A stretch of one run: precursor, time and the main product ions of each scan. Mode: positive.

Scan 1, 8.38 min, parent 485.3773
[485.371,1.00|326.283,0.46|260.025,0.12|313.278,0.12|424.262,0.11|227.208,0.11|483.344,0.10|326.252,0.09|346.971,0.08|438.782,0.08|310.265,0.08|107.967,0.08|140.106,0.08|300.837,0.08|441.375,0.07|156.076,0.07|285.809,0.07|437.459,0.07|440.375,0.07|132.101,0.07|187.142,0.07|257.269,0.07|268.296,0.07|319.137,0.07|342.169,0.07|385.062,0.07|469.351,0.07|237.139,0.06]

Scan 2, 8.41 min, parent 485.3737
[485.375,1.00|326.284,0.31|327.293,0.26|313.267,0.14|80.951,0.12|184.886,0.12|268.297,0.11|97.101,0.08|482.434,0.08|196.113,0.07|336.356,0.07|172.074,0.07|132.104,0.07|213.161,0.07|352.901,0.07|188.016,0.07|280.296,0.06|384.931,0.06|450.275,0.06|155.007,0.06|162.910,0.06|216.916,0.06|339.266,0.06|483.318,0.06|287.153,0.05|354.277,0.05|440.393,0.05|372.936,0.05]

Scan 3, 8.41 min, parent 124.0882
[124.087,1.00|116.972,0.07|107.060,0.06|115.963,0.05|79.059,0.02|82.068,0.02]

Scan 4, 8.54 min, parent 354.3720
[354.371,1.00|284.294,0.13|313.313,0.08|90.983,0.08|184.072,0.06|226.949,0.05|338.354,0.05|352.352,0.05|285.820,0.05|308.896,0.04|219.069,0.04|147.088,0.04|121.103,0.04|187.066,0.04|216.910,0.04|227.780,0.04|226.924,0.04|318.092,0.03|189.857,0.03|264.264,0.03|302.816,0.03|284.815,0.03|330.891,0.03|242.847,0.03|290.878,0.03|332.305,0.03|333.913,0.03|209.103,0.02]

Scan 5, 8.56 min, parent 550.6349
[550.630,1.00|386.738,0.12|547.371,0.09|155.088,0.07|280.268,0.07|282.269,0.07|402.760,0.07|400.817,0.07|158.971,0.07|85.106,0.06|221.109,0.06|95.086,0.06|299.349,0.06|549.016,0.06|250.257,0.05|169.070,0.05|381.109,0.05|462.695,0.05|549.051,0.05|206.956,0.05|296.338,0.05|384.129,0.05|452.180,0.05|548.606,0.05|184.886,0.05|384.732,0.05|394.041,0.05|431.279,0.05]

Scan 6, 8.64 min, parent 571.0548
[571.053,1.00|568.554,0.27|568.240,0.12|300.270,0.11|235.885,0.10|351.078,0.10|545.601,0.09|186.125,0.09|548.996,0.09|270.207,0.09|342.769,0.09|175.133,0.09|387.216,0.08|510.734,0.08|353.809,0.07|560.779,0.07|303.822,0.07|487.332,0.07|504.439,0.07|283.702,0.07|354.320,0.07|446.280,0.07|479.388,0.07|198.090,0.06|362.983,0.06|567.773,0.06|283.278,0.06|301.302,0.06]

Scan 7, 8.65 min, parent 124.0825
[84.046,1.00|116.973,0.94|96.057,0.66|83.063,0.48|119.947,0.40]

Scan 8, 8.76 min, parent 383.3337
[97.068,1.00|109.101,0.98|163.148,0.81|177.133,0.64|380.176,0.62|191.128,0.60|109.069,0.59|117.974,0.51|309.248,0.51|189.125,0.47|323.146,0.47|130.052,0.45|226.954,0.43|381.273,0.42|183.114,0.40|197.967,0.40|356.262,0.40|169.095,0.38|186.883,0.38|217.010,0.38|146.913,0.36|321.306,0.36|335.201,0.36|147.117,0.34|158.965,0.34|184.886,0.34|191.077,0.34|242.853,0.34]

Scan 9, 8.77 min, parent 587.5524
[587.552,1.00|299.132,0.16|80.950,0.10|184.881,0.10|115.077,0.08|318.866,0.07|81.032,0.07|586.011,0.07|574.448,0.06|285.815,0.06|501.899,0.06|140.062,0.05|250.858,0.05|472.751,0.05|475.899,0.05|584.383,0.05|409.763,0.05|509.046,0.05|525.013,0.05|384.728,0.05|505.338,0.05|283.803,0.04|220.155,0.04|226.954,0.04|425.735,0.04|567.022,0.04|82.949,0.04|204.084,0.04]

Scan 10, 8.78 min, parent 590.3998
[587.552,1.00|590.400,0.75|264.266,0.30|588.552,0.30|576.560,0.18|236.233,0.15|346.781,0.15|587.447,0.09|175.130,0.08|204.081,0.08|265.288,0.08|252.273,0.08|544.956,0.08|320.857,0.07|524.479,0.07|264.170,0.06|184.882,0.06|248.908,0.06|436.903,0.06|82.947,0.06|337.353,0.06|341.232,0.06|182.888,0.06|305.291,0.06|285.817,0.05|315.042,0.05|382.746,0.05|444.997,0.05]

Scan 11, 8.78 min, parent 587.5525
[587.549,1.00|299.139,0.14|175.128,0.11|585.475,0.11|184.890,0.11|216.922,0.07|352.902,0.07|215.143,0.07|352.800,0.07|265.268,0.06|404.764,0.06|186.122,0.06|244.171,0.06|173.038,0.06|186.066,0.05|532.780,0.05|540.948,0.05|82.946,0.05|420.794,0.05|505.918,0.05|170.050,0.05|285.821,0.05|100.085,0.05|226.943,0.05|237.244,0.05|314.940,0.05|236.911,0.05|351.229,0.04]

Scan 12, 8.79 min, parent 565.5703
[565.567,1.00|310.308,0.98|282.282,0.51|299.305,0.25|327.334,0.24|281.296,0.23|226.945,0.23|283.284,0.18|562.430,0.17|311.317,0.16|282.219,0.14|258.896,0.11|264.265,0.11|563.384,0.10|185.885,0.09|451.390,0.09|506.047,0.09|563.414,0.09|310.268,0.08|309.325,0.08|350.811,0.08|563.604,0.08|158.963,0.08|162.908,0.08|551.093,0.07|267.265,0.07|300.222,0.07|326.861,0.07]

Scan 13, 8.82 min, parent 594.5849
[264.266,1.00|576.570,0.99|236.236,0.36|577.574,0.33|265.267,0.24|578.584,0.17|591.070,0.15|559.577,0.14|190.902,0.13|558.561,0.12|158.963,0.12|320.865,0.10|252.875,0.09|576.481,0.08|187.006,0.08|387.293,0.07|310.304,0.07|282.276,0.06|505.682,0.06|252.268,0.06|577.488,0.06|447.270,0.06|577.518,0.06|456.844,0.06|480.247,0.06|573.030,0.06|284.807,0.05|365.185,0.05]

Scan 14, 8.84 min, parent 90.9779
[89.005,1.00|88.005,0.28]

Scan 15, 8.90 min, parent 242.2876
[184.888,1.00|135.114,0.39]

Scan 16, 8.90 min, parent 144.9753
[121.966,1.00|123.963,0.11|131.962,0.08|118.065,0.03|133.978,0.03|134.091,0.02|122.967,0.02|103.958,0.02|131.927,0.02|133.958,0.02|119.975,0.02|124.000,0.02|99.972,0.01]

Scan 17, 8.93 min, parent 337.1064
[337.104,1.00|203.057,0.06|333.996,0.05|124.039,0.05|186.009,0.05|105.071,0.04|123.043,0.04|190.062,0.04|90.981,0.04|268.955,0.04|135.080,0.04|132.983,0.04|190.895,0.04|209.083,0.04|217.021,0.03|335.222,0.03]

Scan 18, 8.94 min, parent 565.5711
[565.568,1.00|310.309,0.98|282.277,0.82|311.313,0.35|281.294,0.23|283.284,0.22|299.315,0.18|226.951,0.15|328.340,0.11|327.333,0.10|309.324,0.10|90.977,0.07|563.385,0.05|282.241,0.05|362.913,0.05|352.803,0.05|402.748,0.04|300.316,0.04|549.490,0.04|190.980,0.04|284.276,0.04|519.702,0.04|208.909,0.04|300.300,0.04|311.256,0.04|563.331,0.04|251.229,0.04|182.901,0.03]

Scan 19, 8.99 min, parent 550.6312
[550.629,1.00|298.348,0.17|184.886,0.10|80.958,0.04|158.967,0.04|532.526,0.04|90.979,0.04|214.075,0.04|282.813,0.03|352.810,0.03|547.386,0.03|338.944,0.03|517.480,0.03|190.913,0.03|282.302,0.03|402.761,0.03|141.069,0.03|548.384,0.03|245.034,0.03|406.345,0.03|282.280,0.02|401.469,0.02|505.671,0.02|87.046,0.02|212.097,0.02|280.251,0.02|295.221,0.02|533.413,0.02]

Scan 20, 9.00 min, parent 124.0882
[124.087,1.00|83.064,0.01]

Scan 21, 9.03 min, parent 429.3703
[429.374,1.00|90.979,0.56|165.091,0.53|226.949,0.52|190.901,0.23|427.302,0.21|107.969,0.14|166.095,0.11|177.092,0.11|184.889,0.11|167.068,0.10|427.228,0.09|177.126,0.09|241.163,0.09|175.114,0.09|163.109,0.09|205.155,0.09|151.097,0.08|138.135,0.08|137.093,0.08|299.912,0.08|123.049,0.08|164.113,0.08|371.201,0.07|120.080,0.07|317.249,0.07|362.923,0.07|140.052,0.06]

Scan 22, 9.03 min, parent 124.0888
[124.087,1.00|83.063,0.02|108.065,0.01|115.965,0.01]

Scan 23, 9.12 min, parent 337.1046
[337.102,1.00|213.114,0.09|238.101,0.07|268.848,0.06|270.957,0.06|334.737,0.06|113.098,0.05|170.966,0.05|169.038,0.05|335.183,0.05]

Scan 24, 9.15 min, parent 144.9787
[121.966,1.00|144.982,0.33|131.963,0.10|123.964,0.06|119.975,0.02|103.960,0.02|122.970,0.02|118.969,0.01]

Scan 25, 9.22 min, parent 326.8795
[90.979,1.00|158.963,0.37|281.905,0.08|208.909,0.05|158.942,0.05|261.893,0.05|262.903,0.05|325.111,0.04|325.288,0.04|233.898,0.03|91.980,0.03|280.093,0.03|167.036,0.03|232.895,0.03|190.902,0.03|281.242,0.03|325.161,0.03|120.984,0.03|243.202,0.03|285.090,0.03|325.235,0.03|128.142,0.03|270.955,0.03|212.877,0.03|258.881,0.03|263.898,0.02|268.272,0.02|268.895,0.02]

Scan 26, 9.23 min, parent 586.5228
[264.266,1.00|568.512,0.79|569.509,0.39|352.796,0.19|265.270,0.15|352.901,0.13|226.948,0.13|570.520,0.11|286.819,0.09|583.895,0.09|420.788,0.08|135.121,0.07|550.506,0.07|571.523,0.07|239.246,0.07|293.175,0.07|298.957,0.07|384.762,0.06|583.979,0.06|252.266,0.06|133.093,0.06|551.478,0.06|569.429,0.06|584.575,0.06|541.606,0.06|115.961,0.05|216.929,0.05|248.856,0.05]

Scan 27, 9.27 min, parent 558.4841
[558.488,1.00|556.543,0.20|90.977,0.16|158.957,0.13|80.950,0.09|285.815,0.09|421.822,0.09|420.779,0.08|266.279,0.08|82.946,0.07|101.973,0.07|284.811,0.07|389.228,0.06|336.941,0.06|337.094,0.06|217.019,0.06|538.530,0.06|346.216,0.05|162.999,0.05|181.159,0.05|488.782,0.05|520.507,0.05|184.885,0.05|202.032,0.05|268.960,0.05|285.110,0.05|513.159,0.05|242.187,0.05]

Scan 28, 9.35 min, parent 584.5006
[584.505,1.00|283.262,0.23|582.858,0.10|80.950,0.09|265.253,0.08|226.945,0.07|284.267,0.07|499.338,0.07|266.254,0.07|416.944,0.06|165.166,0.06|125.131,0.06|140.061,0.06|242.854,0.05|573.552,0.05|274.103,0.05|177.166,0.05|265.101,0.05|311.298,0.05|124.938,0.05|582.321,0.05|263.949,0.04|515.063,0.04|582.618,0.04|90.957,0.04|582.518,0.04|248.860,0.04|273.182,0.04]

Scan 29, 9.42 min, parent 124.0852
[124.087,1.00|83.063,0.03|115.962,0.02|84.052,0.01|97.078,0.01|122.071,0.01]

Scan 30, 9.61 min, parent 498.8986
[226.950,1.00|158.964,0.48|362.925,0.13|90.976,0.12|162.997,0.09|497.275,0.09|284.825,0.08|162.908,0.08|294.945,0.08|457.264,0.07|147.081,0.06|283.016,0.05|330.220,0.05|140.050,0.05|264.264,0.05|452.177,0.05|244.974,0.05|252.876,0.05|262.869,0.05|300.962,0.05|327.875,0.05|366.845,0.05|496.849,0.05|228.951,0.04|299.117,0.04|365.139,0.04|296.983,0.04|371.961,0.04]

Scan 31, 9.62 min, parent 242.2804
[242.284,1.00|107.967,0.25|173.013,0.07|90.978,0.05|175.985,0.05|172.983,0.04]

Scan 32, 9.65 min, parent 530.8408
[226.949,1.00|158.964,0.22|90.977,0.18|362.925,0.12|158.936,0.07|90.965,0.07|109.897,0.06|120.986,0.06|227.955,0.05|190.902,0.05|224.223,0.04|87.980,0.04|392.135,0.03|296.999,0.03|190.925,0.03|256.964,0.03|461.079,0.03|361.164,0.03|406.011,0.03|492.981,0.03|184.888,0.03|362.776,0.03|496.606,0.03|200.939,0.03|259.000,0.03|294.933,0.03|311.178,0.03|444.790,0.03]

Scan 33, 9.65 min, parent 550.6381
[298.347,1.00|216.924,0.61|226.951,0.54|343.241,0.33|282.800,0.29|284.811,0.28|158.968,0.26|299.353,0.26|171.123,0.25|209.033,0.25|485.115,0.25|182.024,0.24|313.157,0.24|481.152,0.24|547.419,0.24|319.186,0.23|368.870,0.23|255.117,0.22|548.954,0.22|267.868,0.21|288.131,0.21|326.283,0.21|412.980,0.20|460.858,0.20|482.917,0.20|506.889,0.20|530.359,0.20|90.978,0.19]

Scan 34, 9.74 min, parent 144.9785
[121.966,1.00|144.982,0.22|131.961,0.14|123.965,0.06|122.845,0.01]

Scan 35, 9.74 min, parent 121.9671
[121.966,1.00|121.088,0.09|122.096,0.06]

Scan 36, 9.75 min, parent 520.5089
[264.268,1.00|520.512,0.83|265.270,0.31|282.280,0.18|252.271,0.17|502.492,0.10|216.923,0.09|236.235,0.08|283.290,0.08|253.276,0.07|490.497,0.06|281.081,0.04|256.260,0.04|222.976,0.04|298.281,0.04|99.119,0.04|264.201,0.04|517.375,0.04|296.316,0.03|298.869,0.03|101.075,0.03|252.199,0.03|428.974,0.03|121.100,0.03|184.887,0.03|161.094,0.03|280.267,0.03|386.997,0.03]

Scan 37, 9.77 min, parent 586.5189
[586.522,1.00|584.558,0.59|584.486,0.42|566.563,0.32|352.892,0.30|298.314,0.25|518.332,0.21|226.949,0.20|327.072,0.19|351.221,0.18|582.893,0.17|447.811,0.17|583.513,0.17|451.422,0.16|217.079,0.15|383.290,0.15|248.987,0.15|258.060,0.13|448.157,0.13|284.917,0.13|572.505,0.13|583.398,0.13|305.250,0.12|122.983,0.12|264.959,0.12|540.896,0.12|545.049,0.12|408.972,0.11]

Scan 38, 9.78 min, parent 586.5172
[586.519,1.00|584.566,0.09|216.920,0.05|584.494,0.04|420.877,0.04|378.998,0.03|226.950,0.03|187.156,0.03|283.285,0.03|381.195,0.03|218.923,0.02|352.898,0.02|380.979,0.02|542.164,0.02|583.399,0.02|87.047,0.02|95.087,0.02|184.971,0.02|191.069,0.02|413.987,0.02|583.541,0.02|268.192,0.02|284.814,0.02|375.881,0.02|397.259,0.02|181.121,0.02|305.261,0.02|328.342,0.02]

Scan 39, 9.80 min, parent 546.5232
[546.527,1.00|264.268,0.96|243.938,0.56|481.204,0.49|298.343,0.45|226.951,0.37|345.200,0.35|215.064,0.31|227.943,0.29|277.072,0.27|200.950,0.26|264.187,0.26|236.919,0.25|293.139,0.25|321.331,0.24|107.968,0.23|459.286,0.21|496.867,0.21|265.262,0.21|410.998,0.21|431.103,0.21|543.312,0.21|265.931,0.20|283.269,0.20|285.074,0.20|324.224,0.20|346.924,0.20|376.944,0.20]

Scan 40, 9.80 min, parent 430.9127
[226.950,1.00|90.978,0.68|158.964,0.35|165.087,0.12|158.928,0.11|362.925,0.10|205.120,0.09|260.932,0.08|429.320,0.08|429.351,0.08|217.103,0.07|240.903,0.07|392.967,0.07|79.055,0.07|390.376,0.07|429.380,0.06|247.155,0.06|177.111,0.06|269.138,0.06|315.160,0.06|228.959,0.06|294.987,0.06|102.974,0.05|294.929,0.05|305.134,0.05|305.010,0.05|411.357,0.05|219.137,0.05]

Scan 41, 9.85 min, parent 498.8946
[226.950,1.00|158.965,0.51|90.978,0.24|362.920,0.15|184.895,0.12|101.071,0.10|294.946,0.09|228.954,0.08|238.952,0.08|456.952,0.07|224.091,0.07|78.109,0.06|430.902,0.06|496.807,0.06|170.025,0.06|410.171,0.06|226.998,0.05|496.331,0.05|140.071,0.05|120.983,0.05|252.859,0.05|478.015,0.05|363.830,0.04|495.596,0.04|228.170,0.04|242.886,0.04|298.063,0.04|80.951,0.04]

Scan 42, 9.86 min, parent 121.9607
[120.109,1.00|103.962,0.89]

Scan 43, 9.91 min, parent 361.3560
[226.949,1.00|361.359,0.82|90.979,0.51|158.964,0.46|359.236,0.22|123.088,0.09|226.872,0.05|290.975,0.05|217.080,0.04|359.194,0.04|230.199,0.03|318.913,0.03|359.706,0.03|158.932,0.03|176.973,0.03|135.095,0.03|305.117,0.03|182.956,0.03|227.012,0.03|344.249,0.03|149.109,0.02|345.988,0.02|295.084,0.02]

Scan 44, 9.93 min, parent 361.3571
[226.950,1.00|158.965,0.79|361.357,0.56|90.977,0.43|359.243,0.15|227.948,0.12|254.984,0.06|135.091,0.05|96.096,0.05|107.964,0.05|87.976,0.05|209.070,0.05|294.939,0.05|359.002,0.04|80.951,0.04|265.130,0.04|176.971,0.04|264.001,0.04|295.104,0.04|229.046,0.03|317.209,0.03|347.334,0.03]

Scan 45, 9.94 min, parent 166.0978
[166.099,1.00|124.088,0.41|125.089,0.06|107.062,0.04|84.047,0.04|120.079,0.03|126.114,0.03|80.948,0.03]

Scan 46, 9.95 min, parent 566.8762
[226.951,1.00|362.924,0.67|158.964,0.47|90.978,0.43|430.910,0.30|294.934,0.17|312.330,0.15|564.606,0.14|364.932,0.14|295.895,0.11|174.955,0.10|563.514,0.10|332.960,0.10|500.026,0.09|525.947,0.09|227.962,0.08|523.899,0.08|546.023,0.08|81.034,0.08|228.952,0.07|255.005,0.07|294.840,0.07|300.274,0.07|362.885,0.07|407.921,0.07|432.935,0.07|521.389,0.07|262.255,0.07]

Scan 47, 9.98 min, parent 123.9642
[123.963,1.00|102.954,0.17|83.059,0.15]

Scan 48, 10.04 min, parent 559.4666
[226.950,1.00|557.493,0.70|120.985,0.24|401.143,0.24|354.976,0.23|503.033,0.22|159.965,0.20|422.953,0.20|242.898,0.18|177.164,0.16|354.897,0.16|535.156,0.16|473.814,0.16|289.910,0.15|357.146,0.15|133.103,0.14|200.953,0.14|238.925,0.14|353.158,0.14|556.288,0.13|135.114,0.12|219.098,0.12|286.073,0.12|351.185,0.12|357.126,0.12|514.959,0.12|557.015,0.12|216.920,0.12]

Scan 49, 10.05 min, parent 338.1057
[338.105,1.00|132.980,0.37|206.152,0.26|109.092,0.22|299.122,0.21|310.187,0.20|336.370,0.20|270.936,0.17]

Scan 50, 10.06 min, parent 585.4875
[585.489,1.00|582.357,0.16|582.861,0.08|216.917,0.07|542.985,0.04|582.435,0.04|352.885,0.04|168.061,0.03|266.021,0.03|419.003,0.03|127.860,0.03|184.889,0.03|136.117,0.03|316.968,0.03|323.019,0.03|539.326,0.03|200.955,0.03|226.950,0.03|380.821,0.03|583.373,0.03|416.144,0.03|583.152,0.03|305.183,0.03|451.170,0.03|214.988,0.02|283.283,0.02|563.559,0.02|520.029,0.02]

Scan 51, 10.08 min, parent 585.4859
[585.488,1.00|582.355,0.06|226.949,0.04|583.366,0.04|226.929,0.04|216.926,0.03|124.952,0.03|422.880,0.03|457.194,0.03|90.951,0.02|451.853,0.02|158.960,0.02|582.462,0.02|582.849,0.02|515.047,0.02|544.348,0.02|162.999,0.02|518.974,0.02|301.213,0.02|90.980,0.02|303.233,0.02|559.363,0.02|382.989,0.02|328.227,0.02|559.010,0.02|381.088,0.02|448.352,0.02|450.993,0.02]

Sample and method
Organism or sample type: Homo sapiens
Instrument: impact
Sample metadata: method: C18 reverse phase, ESI positive, Maxis Impact HD; clinical group: healthy; time: day 2; extract: ethanol-water (9:1); material: feces
Project: Malawi Legume Study
Accession: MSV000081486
